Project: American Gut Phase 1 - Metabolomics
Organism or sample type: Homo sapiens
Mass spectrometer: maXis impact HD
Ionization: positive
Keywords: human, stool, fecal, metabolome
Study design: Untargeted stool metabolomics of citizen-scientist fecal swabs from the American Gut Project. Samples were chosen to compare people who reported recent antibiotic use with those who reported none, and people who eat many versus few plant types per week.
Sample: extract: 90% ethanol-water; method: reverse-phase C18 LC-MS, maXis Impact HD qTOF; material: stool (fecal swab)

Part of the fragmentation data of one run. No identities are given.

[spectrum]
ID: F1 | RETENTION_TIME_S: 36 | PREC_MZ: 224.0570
- 162.055 = 999
- 163.056 = 136
- 206.093 = 99
- 178.085 = 74
- 164.036 = 57
- 116.051 = 55
- 206.046 = 48
- 165.058 = 43
- 207.100 = 42

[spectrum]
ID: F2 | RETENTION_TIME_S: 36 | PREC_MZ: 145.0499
- 126.037 = 999
- 113.029 = 833
- 145.047 = 325
- 95.045 = 293
- 133.034 = 285
- 121.966 = 222
- 128.032 = 214
- 123.047 = 206
- 98.060 = 174

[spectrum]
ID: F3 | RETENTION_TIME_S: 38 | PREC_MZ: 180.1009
- 180.103 = 999
- 133.052 = 135
- 162.093 = 118
- 161.885 = 101
- 121.076 = 82
- 161.045 = 79
- 140.110 = 72
- 156.976 = 72
- 124.014 = 65
- 138.058 = 53
- 123.072 = 51
- 169.042 = 51
- 119.074 = 48
- 128.955 = 46
- 145.083 = 43

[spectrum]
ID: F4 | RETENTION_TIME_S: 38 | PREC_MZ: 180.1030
- 180.102 = 999
- 157.974 = 131
- 95.971 = 104
- 116.053 = 82
- 160.049 = 79
- 135.047 = 75
- 117.095 = 68
- 156.016 = 68
- 139.959 = 61
- 162.095 = 57
- 159.022 = 54
- 170.030 = 54
- 119.053 = 50
- 129.076 = 50
- 103.060 = 45
- 138.979 = 45

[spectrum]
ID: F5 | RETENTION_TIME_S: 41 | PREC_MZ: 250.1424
- 250.144 = 999
- 150.091 = 137
- 184.092 = 109
- 101.060 = 106
- 125.042 = 87
- 85.030 = 72
- 135.079 = 70
- 129.070 = 61
- 135.060 = 59
- 208.094 = 56
- 213.072 = 56
- 192.105 = 54
- 109.028 = 43
- 121.089 = 41
- 190.051 = 41
- 126.982 = 39

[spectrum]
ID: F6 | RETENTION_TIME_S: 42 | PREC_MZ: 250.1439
- 250.142 = 999
- 132.079 = 55
- 154.088 = 55
- 151.095 = 52
- 166.057 = 52
- 185.074 = 48
- 231.150 = 46
- 240.002 = 46
- 146.069 = 45
- 174.078 = 45
- 232.080 = 43
- 99.055 = 41
- 114.056 = 40
- 127.036 = 38
- 246.035 = 38
- 148.063 = 36
- 205.091 = 34
- 221.990 = 33
- 86.100 = 31
- 150.089 = 28

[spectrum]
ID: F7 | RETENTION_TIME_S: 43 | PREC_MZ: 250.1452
- 250.143 = 999
- 232.137 = 116
- 118.070 = 71
- 209.976 = 71
- 99.041 = 63
- 198.065 = 63
- 150.091 = 61
- 176.939 = 60
- 83.046 = 58
- 132.080 = 56
- 176.044 = 56
- 210.782 = 54
- 85.067 = 51
- 117.056 = 49
- 243.036 = 44
- 150.073 = 41
- 230.914 = 41
- 103.032 = 39
- 121.100 = 39
- 206.114 = 37
- 136.071 = 36
- 187.129 = 34
- 160.912 = 32
- 79.054 = 31
- 130.063 = 31
- 243.138 = 29
- 106.065 = 27
- 124.990 = 27

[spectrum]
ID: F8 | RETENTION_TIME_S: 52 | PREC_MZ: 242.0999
- 242.098 = 999
- 232.059 = 88
- 207.182 = 86
- 199.995 = 74
- 224.105 = 67
- 202.990 = 65
- 133.084 = 62
- 198.998 = 53
- 100.077 = 50
- 172.956 = 45
- 195.174 = 45
- 155.084 = 43
- 240.086 = 41
- 223.169 = 38

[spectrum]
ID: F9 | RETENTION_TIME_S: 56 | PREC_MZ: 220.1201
- 220.118 = 999
- 90.055 = 244
- 202.108 = 195
- 184.097 = 152
- 116.035 = 66
- 174.108 = 33
- 201.062 = 33
- 203.108 = 33
- 168.918 = 32
- 162.944 = 31
- 111.045 = 29
- 174.047 = 26
- 178.054 = 26
- 217.103 = 25
- 103.072 = 24
- 118.046 = 24
- 121.158 = 24
- 150.031 = 23
- 196.998 = 23
- 197.029 = 22
- 106.988 = 21
- 116.019 = 20
- 196.127 = 20
- 218.097 = 20
- 180.996 = 18
- 84.959 = 15

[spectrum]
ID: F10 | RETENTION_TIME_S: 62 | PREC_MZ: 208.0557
- 146.061 = 999
- 128.051 = 140
- 190.054 = 121
- 107.074 = 87
- 145.025 = 82
- 77.063 = 75
- 137.073 = 70
- 184.972 = 65
- 161.083 = 58
- 196.996 = 58
- 128.948 = 51
- 103.039 = 48
- 106.918 = 48
- 147.064 = 46

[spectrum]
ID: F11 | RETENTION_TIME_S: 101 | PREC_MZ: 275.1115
- 275.110 = 999
- 196.118 = 94
- 250.939 = 89
- 114.092 = 81
- 155.122 = 81
- 115.958 = 73
- 211.150 = 68
- 234.989 = 68
- 245.930 = 68
- 187.095 = 66
- 134.941 = 58
- 164.978 = 55
- 212.089 = 55
- 131.001 = 52
- 166.957 = 52
- 190.034 = 52
- 253.042 = 52
- 222.091 = 50

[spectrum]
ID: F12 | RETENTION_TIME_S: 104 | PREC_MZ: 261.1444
- 132.100 = 999
- 86.098 = 908
- 198.118 = 451
- 244.113 = 365
- 84.046 = 328
- 133.105 = 263
- 87.097 = 193
- 221.002 = 172
- 222.012 = 145
- 225.081 = 145
- 183.106 = 140
- 130.052 = 113
- 142.051 = 102
- 259.015 = 102
- 130.888 = 97
- 226.106 = 97

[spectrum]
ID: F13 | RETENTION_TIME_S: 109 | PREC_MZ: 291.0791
- 289.091 = 999
- 291.083 = 733
- 177.045 = 131
- 275.140 = 89
- 231.083 = 84
- 139.113 = 78
- 192.069 = 75
- 207.055 = 71
- 248.197 = 71
- 272.125 = 71
- 199.956 = 69
- 265.101 = 69
- 245.100 = 67
- 215.921 = 64
- 276.114 = 62
- 163.037 = 60
- 247.108 = 60
- 272.099 = 58
- 178.985 = 55
- 273.124 = 55
- 115.004 = 53
- 132.081 = 53
- 151.055 = 53
- 192.006 = 53
- 251.081 = 51
- 152.072 = 49
- 289.154 = 49
- 168.075 = 47

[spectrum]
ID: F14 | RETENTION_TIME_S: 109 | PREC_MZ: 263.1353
- 261.131 = 999

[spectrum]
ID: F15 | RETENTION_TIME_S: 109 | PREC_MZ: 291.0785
- 289.089 = 999
- 251.077 = 111
- 115.006 = 98
- 247.085 = 86
- 187.036 = 75
- 184.113 = 71
- 123.041 = 69
- 222.072 = 69
- 231.051 = 67
- 275.113 = 65
- 261.063 = 63
- 135.124 = 61
- 221.081 = 61
- 144.977 = 59
- 204.008 = 59
- 214.082 = 59
- 133.017 = 56
- 229.142 = 56
- 177.049 = 52
- 289.174 = 52
- 191.018 = 50
- 267.014 = 48
- 153.020 = 46
- 212.067 = 46
- 216.942 = 46
- 289.044 = 44
- 110.098 = 42
- 186.113 = 42

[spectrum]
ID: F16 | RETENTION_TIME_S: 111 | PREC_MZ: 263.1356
- 261.131 = 999
- 263.137 = 248

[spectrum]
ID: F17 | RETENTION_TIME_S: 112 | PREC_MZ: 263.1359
- 261.132 = 999
- 263.136 = 265

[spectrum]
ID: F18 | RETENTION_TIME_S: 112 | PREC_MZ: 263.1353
- 261.130 = 999
- 263.136 = 286
- 204.077 = 46

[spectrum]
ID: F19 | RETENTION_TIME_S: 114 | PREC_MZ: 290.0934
- 290.095 = 999
- 231.083 = 560
- 271.110 = 217
- 203.066 = 146
- 221.070 = 142
- 163.027 = 134
- 230.827 = 134
- 93.071 = 130
- 107.054 = 130
- 247.090 = 130
- 151.030 = 113
- 288.096 = 113
- 115.004 = 109
- 177.035 = 109
- 222.984 = 109
- 233.062 = 109
- 232.085 = 96
- 112.071 = 92
- 109.065 = 88
- 224.056 = 88
- 235.137 = 88
- 251.078 = 88
- 252.080 = 88
- 288.122 = 88
- 140.040 = 84
- 198.970 = 84
- 208.063 = 84
- 215.067 = 71

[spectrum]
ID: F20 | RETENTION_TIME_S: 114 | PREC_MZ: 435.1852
- 435.182 = 999
- 361.142 = 119
- 223.089 = 106
- 297.106 = 92
- 260.094 = 77
- 256.108 = 75
- 209.083 = 71
- 269.120 = 65
- 176.066 = 60
- 278.113 = 58
- 279.885 = 58
- 212.949 = 54
- 314.120 = 54
- 358.188 = 54
- 203.029 = 52
- 359.067 = 50
- 248.056 = 48
- 375.033 = 48
- 215.975 = 44
- 415.053 = 44
- 225.017 = 42
- 196.025 = 40
- 293.067 = 38
- 347.123 = 38
- 388.997 = 38
- 287.110 = 33
- 291.069 = 33
- 407.209 = 33

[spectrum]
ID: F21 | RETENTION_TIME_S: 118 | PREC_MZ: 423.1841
- 423.181 = 999
- 421.165 = 312
- 190.124 = 100
- 421.113 = 89
- 342.116 = 84
- 372.026 = 80
- 298.110 = 75
- 158.027 = 73
- 209.097 = 73
- 209.126 = 73
- 132.098 = 71
- 283.169 = 71
- 294.145 = 68
- 227.199 = 66
- 339.211 = 61
- 234.136 = 59
- 252.138 = 57
- 163.033 = 52
- 165.990 = 52
- 236.119 = 52
- 293.116 = 52
- 403.147 = 52
- 159.012 = 50
- 203.088 = 50
- 327.140 = 50
- 401.065 = 50
- 176.072 = 48
- 314.214 = 48

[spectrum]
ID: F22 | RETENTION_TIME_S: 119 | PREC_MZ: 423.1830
- 423.184 = 999
- 421.161 = 403
- 421.118 = 111
- 213.052 = 92
- 212.095 = 70
- 276.795 = 62
- 219.096 = 58
- 409.202 = 58
- 289.055 = 51
- 329.180 = 51
- 117.092 = 49
- 303.068 = 49
- 164.070 = 47
- 130.061 = 45
- 198.109 = 45
- 279.126 = 45
- 325.141 = 45
- 99.987 = 43
- 211.079 = 43
- 287.016 = 43
- 189.120 = 41
- 243.000 = 41
- 279.085 = 41
- 306.064 = 41
- 327.190 = 41
- 357.093 = 41
- 388.178 = 41
- 160.089 = 39

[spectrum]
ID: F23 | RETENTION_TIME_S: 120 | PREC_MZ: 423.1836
- 423.181 = 999
- 289.050 = 122
- 302.150 = 113
- 386.674 = 110
- 334.023 = 105
- 397.016 = 102
- 327.066 = 99
- 240.033 = 96
- 281.101 = 93
- 288.116 = 84
- 160.059 = 81
- 331.172 = 81
- 215.089 = 78
- 237.087 = 78
- 421.167 = 78
- 257.030 = 75
- 195.039 = 70
- 206.088 = 70
- 260.161 = 70
- 294.133 = 70
- 335.171 = 70
- 407.083 = 70
- 279.175 = 67
- 382.093 = 67
- 123.997 = 64
- 227.206 = 61
- 248.094 = 61
- 304.105 = 61

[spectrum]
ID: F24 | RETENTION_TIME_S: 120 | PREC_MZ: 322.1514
- 303.140 = 999
- 304.144 = 175
- 215.926 = 147
- 260.149 = 144
- 81.038 = 116
- 204.005 = 116
- 112.111 = 112
- 196.118 = 98
- 241.104 = 98
- 224.058 = 95
- 229.073 = 95
- 264.047 = 95
- 320.128 = 95
- 192.069 = 91
- 320.178 = 91
- 202.055 = 84
- 247.958 = 81
- 256.033 = 81
- 288.090 = 81
- 279.094 = 77
- 303.285 = 74
- 305.162 = 74
- 230.078 = 70
- 256.949 = 70
- 279.167 = 70
- 177.134 = 67
- 285.156 = 67
- 320.036 = 63

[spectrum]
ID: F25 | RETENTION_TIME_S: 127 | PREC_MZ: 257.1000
- 257.098 = 999
- 140.072 = 143
- 124.052 = 79
- 196.095 = 75
- 172.046 = 68
- 177.111 = 66
- 227.077 = 62
- 184.036 = 60
- 133.086 = 58
- 216.042 = 55
- 128.070 = 51
- 178.080 = 51
- 214.090 = 51
- 229.090 = 51
- 240.084 = 47
- 203.179 = 45
- 215.025 = 43
- 224.050 = 43
- 225.007 = 43
- 197.816 = 36
- 164.072 = 34

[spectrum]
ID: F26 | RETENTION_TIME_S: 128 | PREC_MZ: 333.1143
- 333.115 = 999
- 331.165 = 135
- 331.139 = 117
- 317.115 = 94
- 275.108 = 92
- 185.089 = 86
- 308.263 = 86
- 313.141 = 86
- 193.004 = 84
- 292.149 = 84
- 316.189 = 84
- 259.177 = 81
- 296.123 = 81
- 270.208 = 79
- 222.114 = 76
- 254.979 = 74
- 305.170 = 74
- 200.065 = 71
- 310.122 = 71
- 148.051 = 69
- 208.108 = 69
- 331.115 = 69
- 168.071 = 66
- 315.146 = 66
- 244.103 = 64
- 257.128 = 64
- 157.987 = 61
- 205.075 = 61

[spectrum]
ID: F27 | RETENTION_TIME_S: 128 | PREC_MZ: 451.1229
- 451.123 = 999
- 449.230 = 135
- 350.116 = 112
- 355.077 = 104
- 364.211 = 88
- 430.097 = 88
- 160.982 = 83
- 285.956 = 83
- 178.045 = 78
- 330.154 = 78
- 380.167 = 78
- 384.008 = 75
- 387.184 = 75
- 449.193 = 75
- 138.051 = 73
- 213.117 = 73
- 415.124 = 73
- 210.895 = 70
- 360.996 = 70
- 236.040 = 67
- 261.116 = 65
- 290.095 = 65
- 332.167 = 65
- 333.089 = 65
- 189.023 = 62
- 283.110 = 62
- 289.090 = 62
- 321.112 = 62

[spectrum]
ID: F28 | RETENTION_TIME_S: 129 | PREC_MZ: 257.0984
- 257.099 = 999
- 220.102 = 157
- 140.069 = 127
- 212.150 = 105
- 201.076 = 88
- 118.058 = 77
- 170.044 = 77
- 85.086 = 75
- 198.111 = 75
- 116.985 = 72
- 124.075 = 72
- 164.072 = 72
- 238.051 = 72
- 98.975 = 66
- 159.122 = 66
- 95.012 = 63
- 230.250 = 63
- 240.148 = 58
- 200.107 = 55
- 168.091 = 52
- 212.087 = 50

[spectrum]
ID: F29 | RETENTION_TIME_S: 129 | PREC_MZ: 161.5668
- 139.052 = 999
- 126.045 = 512
- 148.057 = 351
- 145.020 = 269
- 117.041 = 239
- 113.036 = 234
- 138.045 = 166
- 104.033 = 96
- 140.049 = 82
- 146.026 = 80
- 120.080 = 77
- 128.035 = 77
- 79.052 = 56
- 96.940 = 51
- 118.999 = 49
- 147.002 = 42

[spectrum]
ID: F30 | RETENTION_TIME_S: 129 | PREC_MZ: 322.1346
- 320.140 = 999
- 322.133 = 115
- 262.133 = 60
- 319.136 = 60

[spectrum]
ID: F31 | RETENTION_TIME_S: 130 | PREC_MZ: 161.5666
- 139.051 = 999
- 126.044 = 501
- 148.057 = 384
- 145.018 = 242
- 100.990 = 157
- 119.001 = 123
- 133.019 = 97
- 131.001 = 83
- 127.005 = 72
- 117.041 = 67
- 139.981 = 52
- 104.032 = 47

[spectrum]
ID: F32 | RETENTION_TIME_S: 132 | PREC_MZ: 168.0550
- 168.055 = 999
- 139.052 = 255
- 126.045 = 171
- 146.043 = 52
- 117.040 = 44
- 132.046 = 43
- 124.033 = 41
- 155.048 = 40
- 133.035 = 34
- 84.960 = 34
- 142.999 = 32
- 132.978 = 31
- 145.020 = 26
- 160.038 = 20
- 115.013 = 19
- 140.037 = 18
- 104.033 = 17
- 140.055 = 17
- 163.027 = 17
- 102.972 = 16
- 133.084 = 14
- 145.053 = 14
- 130.049 = 13
- 101.000 = 12
- 114.964 = 12
- 126.989 = 11

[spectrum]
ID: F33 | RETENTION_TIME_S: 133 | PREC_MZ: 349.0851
- 349.085 = 999
- 291.080 = 349
- 189.046 = 336
- 199.164 = 214
- 159.030 = 204
- 221.068 = 170
- 293.066 = 163
- 240.112 = 157
- 347.145 = 151
- 347.163 = 151
- 313.921 = 126
- 233.077 = 119
- 259.990 = 119
- 138.069 = 113
- 191.015 = 104
- 266.133 = 104
- 165.075 = 97
- 244.151 = 97
- 311.158 = 97
- 203.051 = 94
- 303.140 = 94
- 305.972 = 94
- 143.083 = 91
- 146.975 = 91
- 181.011 = 91
- 201.057 = 88
- 149.057 = 85
- 162.882 = 82

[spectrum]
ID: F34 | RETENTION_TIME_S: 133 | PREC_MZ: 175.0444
- 175.045 = 999
- 146.042 = 216
- 155.048 = 148
- 133.924 = 48
- 85.064 = 44
- 99.081 = 39
- 133.023 = 39
- 125.017 = 38
- 126.043 = 38
- 118.085 = 36
- 124.026 = 33
- 114.973 = 32

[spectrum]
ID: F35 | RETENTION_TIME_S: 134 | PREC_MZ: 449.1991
- 449.202 = 999
- 213.073 = 99
- 435.205 = 78
- 275.080 = 51
- 309.111 = 49
- 434.437 = 49
- 282.077 = 46
- 153.027 = 45
- 385.251 = 45
- 165.102 = 43
- 447.187 = 43
- 102.055 = 42
- 218.130 = 42
- 322.209 = 40
- 431.203 = 40
- 433.066 = 40
- 117.066 = 39
- 404.183 = 39
- 432.203 = 39
- 289.002 = 37
- 178.048 = 36
- 313.115 = 36
- 327.066 = 36
- 403.215 = 36
- 195.029 = 34
- 230.070 = 34
- 279.047 = 34
- 316.102 = 34

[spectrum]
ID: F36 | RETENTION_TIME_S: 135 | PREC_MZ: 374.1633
- 374.163 = 999
- 164.074 = 75
- 151.087 = 62
- 358.159 = 56
- 213.026 = 53
- 357.205 = 53
- 269.087 = 50
- 186.082 = 48
- 102.057 = 47
- 350.125 = 47
- 354.104 = 47
- 356.153 = 47
- 209.053 = 45
- 299.167 = 45
- 308.131 = 45
- 99.080 = 44
- 258.147 = 42
- 312.012 = 42
- 345.239 = 42
- 169.088 = 41
- 147.078 = 39
- 151.056 = 39
- 248.134 = 39
- 262.174 = 39
- 300.124 = 39
- 345.053 = 39
- 246.912 = 37
- 284.082 = 37

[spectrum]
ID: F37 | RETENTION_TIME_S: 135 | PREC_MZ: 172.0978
- 172.097 = 999
- 126.091 = 230
- 98.099 = 116
- 145.033 = 92
- 150.010 = 89
- 149.056 = 84
- 132.007 = 62
- 125.986 = 57
- 83.052 = 51
- 148.010 = 49

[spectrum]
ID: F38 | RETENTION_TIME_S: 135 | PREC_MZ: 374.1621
- 374.165 = 999
- 372.150 = 157
- 169.088 = 132
- 125.030 = 112
- 207.090 = 107
- 143.103 = 99
- 300.081 = 99
- 239.130 = 97
- 356.157 = 97
- 331.204 = 87
- 132.068 = 85
- 138.097 = 85
- 105.035 = 82
- 191.035 = 80
- 195.097 = 80
- 284.094 = 80
- 197.088 = 77
- 299.097 = 75
- 256.108 = 72
- 288.992 = 72
- 357.116 = 72
- 309.154 = 70
- 330.139 = 62
- 86.096 = 60
- 148.060 = 60
- 205.089 = 60
- 229.100 = 60
- 245.088 = 60

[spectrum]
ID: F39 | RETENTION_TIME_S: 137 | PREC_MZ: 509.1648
- 509.164 = 999
- 507.167 = 98
- 351.045 = 87
- 232.944 = 78
- 367.183 = 78
- 158.120 = 75
- 198.084 = 75
- 308.084 = 71
- 198.046 = 64
- 292.035 = 64
- 400.132 = 64
- 127.040 = 60
- 237.072 = 60
- 266.098 = 57
- 118.991 = 55
- 224.104 = 53
- 225.086 = 53
- 184.073 = 51
- 309.980 = 51
- 373.940 = 51
- 430.686 = 51
- 465.479 = 51
- 507.085 = 49
- 142.091 = 47
- 250.084 = 47
- 305.149 = 47
- 372.153 = 47
- 165.050 = 44

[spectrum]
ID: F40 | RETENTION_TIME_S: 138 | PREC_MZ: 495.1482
- 495.150 = 999
- 493.230 = 382
- 493.185 = 177
- 214.071 = 110
- 317.672 = 101
- 448.226 = 101
- 153.074 = 97
- 375.198 = 88
- 180.096 = 85
- 194.014 = 85
- 250.068 = 85
- 263.087 = 83
- 470.120 = 83
- 403.162 = 81
- 188.127 = 79
- 403.094 = 76
- 357.407 = 74
- 403.459 = 74
- 276.125 = 72
- 375.182 = 70
- 398.247 = 70
- 159.063 = 67
- 312.027 = 67
- 278.034 = 65
- 427.059 = 65
- 207.135 = 63
- 239.184 = 63
- 339.129 = 63

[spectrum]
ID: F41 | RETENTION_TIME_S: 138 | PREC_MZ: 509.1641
- 509.163 = 999
- 196.066 = 104
- 311.985 = 104
- 239.089 = 101
- 158.117 = 88
- 138.098 = 73
- 350.196 = 73
- 351.153 = 73
- 239.793 = 69
- 263.085 = 69
- 354.994 = 69
- 398.235 = 69
- 377.167 = 67
- 248.057 = 65
- 260.057 = 63
- 311.167 = 60
- 495.220 = 60
- 303.096 = 58
- 319.040 = 58
- 91.040 = 56
- 268.996 = 56
- 281.100 = 56
- 291.111 = 56
- 372.219 = 56
- 463.260 = 56
- 192.102 = 54
- 219.052 = 54
- 446.064 = 54

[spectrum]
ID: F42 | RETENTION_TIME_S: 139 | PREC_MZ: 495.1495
- 495.151 = 999
- 493.225 = 627
- 375.202 = 134
- 465.098 = 91
- 269.030 = 71
- 166.101 = 67
- 199.090 = 67
- 278.149 = 67
- 412.152 = 65
- 187.110 = 62
- 353.086 = 60
- 435.146 = 55
- 181.019 = 53
- 265.109 = 52
- 449.135 = 52
- 223.003 = 50
- 245.092 = 50
- 328.055 = 50
- 242.923 = 48
- 493.122 = 48
- 394.149 = 46
- 479.038 = 46
- 142.938 = 45
- 298.128 = 45
- 301.082 = 45
- 79.056 = 43
- 117.053 = 43
- 169.071 = 43

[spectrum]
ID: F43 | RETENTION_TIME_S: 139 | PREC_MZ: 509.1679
- 509.163 = 999
- 278.075 = 116
- 367.157 = 116
- 247.057 = 110
- 261.105 = 110
- 127.043 = 106
- 246.081 = 106
- 262.112 = 106
- 321.281 = 106
- 507.072 = 103
- 295.124 = 99
- 124.109 = 96
- 131.047 = 96
- 389.197 = 96
- 153.054 = 92
- 269.107 = 92
- 333.034 = 92
- 128.038 = 89
- 192.998 = 89
- 253.153 = 89
- 260.152 = 89
- 182.141 = 86
- 377.108 = 86
- 178.069 = 82
- 217.069 = 82
- 261.132 = 82
- 334.064 = 82
- 493.546 = 82

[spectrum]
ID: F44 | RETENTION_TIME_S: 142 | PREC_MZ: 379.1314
- 379.132 = 999
- 377.143 = 979
- 319.134 = 189
- 207.055 = 84
- 277.096 = 78
- 145.020 = 56
- 251.079 = 46
- 203.059 = 46
- 189.046 = 45

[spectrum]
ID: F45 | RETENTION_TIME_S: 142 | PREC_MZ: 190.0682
- 190.068 = 999
- 161.064 = 300
- 139.052 = 161
- 126.045 = 73
- 145.018 = 35
- 148.057 = 31
- 168.053 = 26
- 162.062 = 24
- 124.994 = 22
- 117.044 = 21
- 144.049 = 18
- 78.954 = 17
- 163.030 = 17
- 133.018 = 16
- 100.972 = 13
- 114.960 = 13
- 108.033 = 12
- 109.952 = 12
- 124.028 = 12
- 79.054 = 12

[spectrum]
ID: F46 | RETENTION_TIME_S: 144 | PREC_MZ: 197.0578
- 197.058 = 999
- 168.057 = 266
- 139.052 = 168
- 146.040 = 139
- 155.044 = 95
- 151.012 = 55
- 120.025 = 54
- 159.043 = 51
- 117.036 = 39
- 111.085 = 37
- 119.037 = 37
- 173.976 = 37
- 133.054 = 36
- 176.015 = 36
- 153.959 = 35
- 80.053 = 34
- 130.049 = 34
- 165.046 = 34
- 194.089 = 34
- 142.040 = 33
- 112.017 = 32
- 137.038 = 30
- 103.040 = 28
- 132.043 = 28
- 116.976 = 27
- 179.079 = 25
- 125.003 = 21
- 126.041 = 21

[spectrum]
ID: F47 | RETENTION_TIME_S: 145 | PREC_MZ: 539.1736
- 539.174 = 999
- 419.224 = 264
- 338.130 = 66
- 536.262 = 65
- 231.112 = 55
- 459.224 = 54
- 381.042 = 52
- 340.043 = 47
- 351.210 = 46
- 335.187 = 42
- 146.035 = 41
- 204.982 = 41
- 205.106 = 41
- 204.103 = 37
- 174.998 = 36
- 356.108 = 36
- 439.223 = 36
- 474.150 = 36
- 479.710 = 36
- 537.258 = 36
- 227.073 = 34
- 227.131 = 34
- 169.014 = 33
- 198.021 = 33
- 228.982 = 33
- 258.192 = 33
- 260.103 = 33
- 462.252 = 33

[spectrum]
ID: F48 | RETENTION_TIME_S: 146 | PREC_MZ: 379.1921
- 377.143 = 999
- 379.193 = 284
- 319.142 = 61
- 321.129 = 54

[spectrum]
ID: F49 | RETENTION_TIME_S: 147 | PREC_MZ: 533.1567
- 437.235 = 999
- 533.162 = 370
- 438.238 = 226
- 451.217 = 208
- 453.205 = 203
- 277.097 = 136
- 530.224 = 110
- 435.089 = 103
- 180.099 = 95
- 530.195 = 85
- 530.318 = 85
- 235.085 = 82
- 427.086 = 82
- 431.981 = 82
- 177.080 = 80
- 195.005 = 80
- 365.155 = 80
- 114.051 = 77
- 454.199 = 77
- 463.159 = 77
- 130.105 = 74
- 204.982 = 74
- 279.967 = 74
- 359.053 = 74
- 81.069 = 72
- 155.061 = 72
- 494.223 = 72
- 181.084 = 69

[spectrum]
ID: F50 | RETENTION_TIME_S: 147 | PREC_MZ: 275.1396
- 275.138 = 999
- 259.065 = 162
- 222.042 = 125
- 202.088 = 115
- 184.074 = 107
- 203.122 = 105
- 116.113 = 102
- 99.042 = 94
- 228.122 = 86
- 265.055 = 86
- 230.161 = 84
- 219.066 = 78
- 244.102 = 78
- 230.083 = 76
- 212.070 = 73
- 257.138 = 73
- 173.064 = 71
- 181.038 = 71
- 121.079 = 68
- 156.077 = 65
- 140.053 = 63
- 164.988 = 63
- 86.096 = 60
- 212.169 = 60
- 256.195 = 58
- 229.047 = 55
- 247.093 = 52
- 159.094 = 50

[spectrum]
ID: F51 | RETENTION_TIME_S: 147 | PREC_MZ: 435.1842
- 435.186 = 999
- 433.202 = 334
- 287.101 = 111
- 361.145 = 78
- 391.204 = 78
- 340.384 = 76
- 155.075 = 65
- 234.123 = 65
- 116.073 = 61
- 123.012 = 61
- 181.049 = 59
- 312.088 = 59
- 377.178 = 58
- 153.051 = 56
- 258.118 = 56
- 129.070 = 52
- 371.118 = 52
- 413.017 = 52
- 433.283 = 52
- 313.107 = 50
- 424.706 = 50
- 203.076 = 48
- 229.090 = 48
- 361.193 = 48
- 415.305 = 48
- 426.492 = 48
- 152.994 = 45
- 161.055 = 45
